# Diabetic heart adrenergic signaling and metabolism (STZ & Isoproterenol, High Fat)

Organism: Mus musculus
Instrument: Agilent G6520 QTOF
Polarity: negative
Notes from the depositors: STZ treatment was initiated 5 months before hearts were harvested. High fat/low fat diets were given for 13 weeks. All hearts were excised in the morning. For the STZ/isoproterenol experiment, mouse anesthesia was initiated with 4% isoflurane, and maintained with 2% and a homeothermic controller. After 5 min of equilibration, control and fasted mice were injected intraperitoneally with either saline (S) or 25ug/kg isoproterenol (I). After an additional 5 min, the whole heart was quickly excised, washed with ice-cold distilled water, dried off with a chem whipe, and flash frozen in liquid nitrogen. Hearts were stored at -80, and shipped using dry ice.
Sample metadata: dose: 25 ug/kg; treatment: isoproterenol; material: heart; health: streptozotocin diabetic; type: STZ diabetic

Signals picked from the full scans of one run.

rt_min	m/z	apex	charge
1.70	828.957	1.0e3	-
1.70	288.055	8.8e2	-
1.71	141.008	2.8e3	-
1.71	188.927	2.1e3	-
1.71	276.040	8.4e2	-
1.73	208.921	1.2e3	-
1.73	441.123	1.0e3	-
1.73	136.927	8.8e2	-
1.73	162.828	8.4e2	-
1.75	355.094	1.0e3	-
1.75	136.882	9.8e2	-
1.75	875.490	8.8e2	-
1.76	872.519	1.2e3	-
1.76	813.491	1.0e3	-
1.76	199.792	8.8e2	-
1.78	197.796	2.1e3	-
1.78	195.799	1.7e3	-
1.78	523.265	1.2e3	-
1.78	164.967	8.4e2	-
1.80	469.215	1.5e3	-
1.81	439.232	2.9e3	-
1.81	529.254	1.3e3	-
1.81	314.087	1.1e3	-
1.83	467.188	1.5e3	-
1.83	488.254	9.8e2	-
1.85	517.202	2.3e3	-
1.85	455.200	2.1e3	-
1.85	519.238	1.8e3	-
1.85	630.512	1.7e3	-
1.85	535.209	1.3e3	-
1.85	277.046	1.3e3	-
1.85	603.935	1.2e3	-
1.86	482.219	4.2e3	-
1.86	289.125	2.4e3	-
1.86	567.293	2.3e3	-
1.86	547.274	1.8e3	-
1.86	601.304	1.7e3	-
1.86	573.289	1.5e3	-
1.86	593.307	1.4e3	-
1.86	892.569	1.0e3	-
1.86	432.214	8.6e2	-
1.88	507.230	3.3e3	-
1.88	483.229	2.9e3	1
1.88	675.450	2.8e3	1
1.88	493.199	2.2e3	-
1.88	540.310	2.0e3	-
1.88	509.239	2.0e3	-
1.88	681.545	2.0e3	-
1.88	495.212	1.9e3	-
1.88	596.278	1.7e3	1
1.88	553.182	1.5e3	-
1.88	612.290	1.4e3	-
1.88	503.268	1.3e3	-
1.88	585.179	9.6e2	-
1.90	463.283	4.4e3	-
1.90	508.236	3.1e3	-
1.90	315.081	3.1e3	-
1.90	152.986	2.8e3	-
1.90	551.297	2.8e3	-
1.90	494.298	2.5e3	1
1.90	508.310	1.9e3	-
1.90	263.101	1.8e3	-
1.90	549.278	1.8e3	-
1.90	514.283	1.5e3	-
1.90	976.528	1.2e3	-
1.90	1048.524	1.2e3	-
1.90	468.230	1.1e3	-
1.90	536.253	9.4e2	-
1.90	623.302	9.0e2	-
1.90	607.317	8.7e2	-
1.90	1001.526	8.5e2	-
1.91	513.206	4.9e3	1
1.91	581.933	3.0e3	-
1.91	518.295	2.5e3	-
1.91	460.239	2.2e3	-
1.91	542.300	2.1e3	-
1.91	521.252	1.8e3	-
1.91	503.199	1.7e3	-
1.91	662.271	1.6e3	-
1.91	568.313	1.5e3	-
1.91	537.253	1.4e3	-
1.91	479.279	1.3e3	-
1.91	1000.534	1.1e3	-
1.91	357.914	9.6e2	-
1.91	652.534	9.4e2	-
1.91	665.486	8.8e2	-
1.93	727.965	4.6e3	-
1.93	629.501	4.5e3	1
1.93	539.326	2.6e3	-
1.93	574.291	2.1e3	-
1.93	453.281	1.6e3	-
1.93	621.295	1.4e3	-
1.93	817.596	1.3e3	-
1.93	488.263	1.2e3	-
1.93	704.583	1.0e3	-
1.93	1097.593	9.0e2	-
1.93	700.493	8.4e2	-
1.95	457.217	4.8e3	1
1.95	528.285	3.4e3	-
1.95	657.532	2.6e3	-
1.95	583.344	2.5e3	-
1.95	495.204	2.1e3	-
1.95	431.204	2.0e3	-
1.95	326.289	1.9e3	-
1.95	464.284	1.8e3	-
1.95	515.221	1.7e3	-
1.95	683.555	1.5e3	-
1.95	455.290	1.2e3	-
1.95	523.274	1.2e3	-
1.95	661.233	8.5e2	-
1.95	762.511	8.4e2	-
1.96	157.113	5.0e3	-
1.96	553.291	4.4e3	-
1.96	585.325	3.4e3	1
1.96	434.224	2.8e3	-
1.96	541.328	2.1e3	-
1.96	269.228	1.9e3	-
1.96	506.294	1.6e3	-
1.96	341.195	1.4e3	-
1.96	590.277	1.1e3	-
1.96	527.278	9.1e2	-
1.96	1169.597	8.9e2	1
1.96	180.008	8.9e2	-
1.98	550.289	2.7e3	-
1.98	134.038	2.1e3	-
1.98	225.141	1.8e3	-
1.98	322.258	1.8e3	-
1.98	459.301	1.7e3	-
1.98	298.256	1.5e3	-
1.98	440.244	1.1e3	-
1.98	368.296	1.1e3	-
1.98	728.965	1.0e3	-
1.98	548.278	9.3e2	-
2.00	277.201	4.3e3	-
2.00	168.056	3.3e3	-
2.00	213.114	2.9e3	-
2.00	681.526	2.2e3	-
2.00	239.224	2.2e3	-
2.00	683.546	1.5e3	-
2.00	645.568	1.5e3	-
2.00	479.172	1.4e3	-
2.00	350.288	1.4e3	-
2.00	565.188	1.3e3	-
2.00	308.269	1.2e3	-
2.00	612.273	1.2e3	-
2.00	843.624	1.1e3	-
2.00	593.316	1.1e3	-
2.00	562.278	1.0e3	-
2.00	192.056	9.7e2	-
2.00	460.305	8.8e2	-
2.00	265.238	8.6e2	-
2.01	311.221	4.5e3	-
2.01	227.188	4.2e3	-
2.01	144.036	2.9e3	-
2.01	257.224	2.7e3	-
2.01	648.600	2.3e3	-
2.01	265.098	2.3e3	-
2.01	411.249	1.4e3	-
2.01	60.989	1.2e3	-
2.01	251.179	1.0e3	-
2.01	614.274	1.0e3	-
2.01	469.233	9.2e2	-
2.03	304.220	2.9e3	-
2.03	108.989	2.7e3	-
2.03	134.039	2.0e3	-
2.03	341.199	1.8e3	-
2.03	298.260	1.7e3	-
2.03	297.242	1.3e3	-
2.03	313.241	1.2e3	-
2.03	366.298	1.1e3	-
2.03	423.122	1.1e3	-
2.03	324.271	1.1e3	-
2.03	535.222	9.9e2	-
2.03	145.041	8.8e2	-
2.05	337.310	4.8e3	-
2.05	662.258	1.9e3	-
2.05	254.206	1.8e3	-
2.05	658.536	1.5e3	-
2.05	793.275	9.5e2	-
2.05	115.032	9.0e2	-
2.06	473.201	4.0e3	1
2.06	287.146	3.7e3	-
2.06	345.265	1.8e3	-
2.06	295.229	1.6e3	-
2.08	307.248	3.4e3	-
2.08	599.207	3.3e3	1
2.08	211.069	2.8e3	-
2.08	660.232	2.2e3	-
2.08	269.233	2.0e3	-
2.08	112.043	1.7e3	-
2.10	646.585	4.1e3	-
2.10	371.049	3.4e3	1
2.10	644.568	3.0e3	-
2.10	285.084	2.9e3	-
2.10	311.274	2.9e3	-
2.10	634.586	2.8e3	1
2.10	699.494	2.7e3	-
2.10	148.999	2.5e3	-
2.10	473.360	2.3e3	-
2.10	694.603	1.9e3	-
2.10	123.003	1.9e3	-
2.10	359.099	1.8e3	-
2.10	578.525	1.4e3	-
2.10	91.015	1.4e3	-
2.10	649.603	1.2e3	-
2.10	313.235	1.1e3	-
2.11	551.310	3.8e3	-
2.11	263.103	3.2e3	-
2.11	643.543	2.2e3	-
2.11	777.530	1.3e3	-
2.11	920.603	9.2e2	-
2.13	846.585	3.8e3	1
2.13	848.563	3.1e3	-
2.13	800.536	1.4e3	1
2.15	872.559	4.5e3	-
2.15	820.583	4.4e3	1
2.15	796.541	4.0e3	1
2.15	778.541	3.8e3	1
2.15	421.124	3.7e3	1
2.15	795.558	3.7e3	-
2.15	802.544	3.7e3	1
2.15	279.029	3.5e3	-
2.15	302.051	3.3e3	-
2.15	744.528	2.7e3	1
2.15	834.547	2.5e3	-
2.15	850.578	2.4e3	-
2.15	716.498	2.4e3	-
2.15	868.533	2.3e3	1
2.15	844.553	2.3e3	-
2.15	751.533	1.8e3	-
2.15	770.534	1.8e3	-
2.15	793.135	1.7e3	-
2.15	816.525	1.7e3	-
2.15	795.136	1.5e3	1
2.15	794.133	1.4e3	-
2.15	835.572	1.3e3	-
2.15	449.158	1.3e3	-
2.15	509.336	1.2e3	-
2.15	243.048	1.2e3	-
2.15	748.500	9.9e2	-
2.15	592.326	9.9e2	-
2.15	805.529	9.4e2	-
2.15	724.512	8.9e2	-
2.16	601.436	3.4e3	-
2.16	753.507	3.4e3	1
2.16	847.583	2.2e3	-
2.16	421.283	2.0e3	-
2.16	899.571	1.9e3	1
2.16	269.041	1.7e3	-
2.16	419.272	1.5e3	-
2.16	836.564	1.4e3	-
2.16	772.543	1.3e3	1
2.16	605.456	1.2e3	-
2.16	1163.217	1.1e3	-
2.16	762.518	1.0e3	-
2.16	665.466	9.9e2	-
2.16	447.302	9.3e2	-
2.16	247.031	8.7e2	-
2.18	513.313	4.2e3	1
2.18	587.298	3.1e3	1
2.18	602.492	2.4e3	-
2.18	874.567	2.0e3	1
2.18	587.375	1.8e3	-
2.18	1017.187	1.2e3	1
2.20	818.593	3.9e3	-
2.20	689.471	3.3e3	1
2.20	445.348	2.7e3	-
2.20	1165.216	1.4e3	1
2.20	263.030	1.1e3	-
2.20	553.304	1.0e3	-
2.20	495.374	8.9e2	-
2.21	731.504	4.9e3	1
2.21	687.564	3.4e3	1
2.21	715.483	1.7e3	-
2.21	281.027	1.5e3	-
2.21	613.400	1.5e3	-
2.21	639.416	1.3e3	-
2.21	1164.222	1.2e3	-
2.21	523.263	9.0e2	-
2.23	661.461	2.5e3	-
2.23	935.586	8.9e2	-
2.23	828.555	8.7e2	-
2.25	1089.201	4.1e3	1
2.25	711.911	2.0e3	-
2.25	697.517	1.4e3	-
2.25	710.915	1.1e3	-
2.25	607.366	9.3e2	-
2.25	712.548	8.9e2	-
2.25	519.242	8.3e2	-
2.26	733.516	3.3e3	1
2.26	1121.658	2.8e3	1
2.26	696.573	1.3e3	-
2.26	756.525	9.7e2	-
2.28	707.507	4.5e3	-
2.28	123.999	2.4e3	-
2.28	1112.947	2.1e3	1
2.28	757.524	1.5e3	1
2.28	938.957	1.3e3	-
2.28	1009.970	1.3e3	-
2.28	737.535	1.3e3	1
2.28	710.537	1.0e3	-
2.28	877.918	9.4e2	-
2.28	693.944	9.3e2	-
2.30	841.935	3.7e3	1
2.30	136.883	2.8e3	-
2.30	709.519	2.3e3	-
2.30	754.531	1.3e3	-
2.30	135.886	1.1e3	-
2.30	889.926	8.5e2	-
2.31	991.916	2.4e3	1
2.31	735.530	1.9e3	-
2.31	711.536	1.7e3	-
2.31	674.560	1.7e3	-
2.31	759.536	1.5e3	1
2.31	697.529	1.3e3	-
2.31	691.950	1.2e3	-
2.31	613.875	1.2e3	-
2.31	1016.184	1.0e3	-
2.31	129.020	8.5e2	-
2.31	665.478	8.4e2	-
2.33	646.548	3.1e3	-
2.33	661.474	3.0e3	1
2.33	669.541	2.9e3	-
2.33	702.567	1.9e3	-
2.33	700.570	1.8e3	-
2.33	717.507	1.8e3	-
2.33	395.077	1.7e3	-
2.33	648.533	1.4e3	-
2.33	618.519	1.3e3	-
2.33	383.048	1.1e3	-
2.33	615.873	1.1e3	-
2.33	737.309	9.8e2	-
2.33	501.079	9.6e2	-
2.33	745.895	9.1e2	-
2.33	1015.185	9.0e2	-
2.34	93.028	4.1e3	-
2.34	321.060	4.0e3	1
2.34	635.183	2.5e3	1
2.34	515.129	1.9e3	1
2.34	1159.952	1.9e3	1
2.34	752.544	1.2e3	-
2.36	367.228	3.5e3	1
2.36	355.095	2.7e3	-
2.36	278.160	2.3e3	-
2.36	120.031	1.7e3	-
2.36	519.088	1.7e3	-
2.36	1121.980	1.5e3	-
2.36	593.328	1.4e3	-
2.38	1172.603	4.2e3	-
2.38	516.282	3.2e3	-
2.38	331.251	2.8e3	-
2.38	309.261	2.5e3	-
2.38	129.017	1.8e3	-
2.38	146.072	1.5e3	-
2.39	1062.548	4.2e3	-
2.39	1127.631	4.1e3	1
2.39	662.289	2.5e3	1
2.39	1024.537	2.4e3	-
2.39	271.087	2.3e3	-
2.39	512.220	1.9e3	-
2.39	465.108	1.7e3	-
2.39	446.177	1.6e3	-
2.39	1064.567	1.5e3	-
2.39	848.553	1.4e3	-
2.39	413.270	1.2e3	-
2.39	640.334	1.1e3	-
2.39	804.545	1.1e3	-
2.39	615.308	1.0e3	-
2.39	621.578	9.8e2	-
2.41	1099.614	4.9e3	-
2.41	1000.534	4.8e3	1
2.41	542.306	4.8e3	-
2.41	460.237	4.7e3	-
2.41	990.548	4.4e3	1
2.41	574.294	3.8e3	-
2.41	297.229	3.8e3	-
2.41	1018.578	3.7e3	1
2.41	461.247	3.5e3	1
2.41	495.205	3.4e3	-
2.41	612.305	3.2e3	-
2.41	1014.547	3.0e3	1
2.41	544.296	2.9e3	-
2.41	551.288	2.8e3	-
2.41	125.026	2.3e3	-
2.41	838.527	1.9e3	1
2.41	678.326	1.9e3	-
2.41	242.068	1.7e3	-
2.41	253.203	1.6e3	-
2.41	488.257	1.5e3	-
2.41	779.549	1.5e3	-
2.41	594.323	1.2e3	-
2.41	145.006	1.2e3	-
2.41	271.212	1.1e3	-
2.41	227.188	1.0e3	-
2.41	517.241	9.9e2	-
2.41	818.581	9.7e2	-
2.43	576.306	4.3e3	1
2.43	952.534	3.5e3	1
2.43	596.365	2.9e3	-
2.43	393.224	2.5e3	-
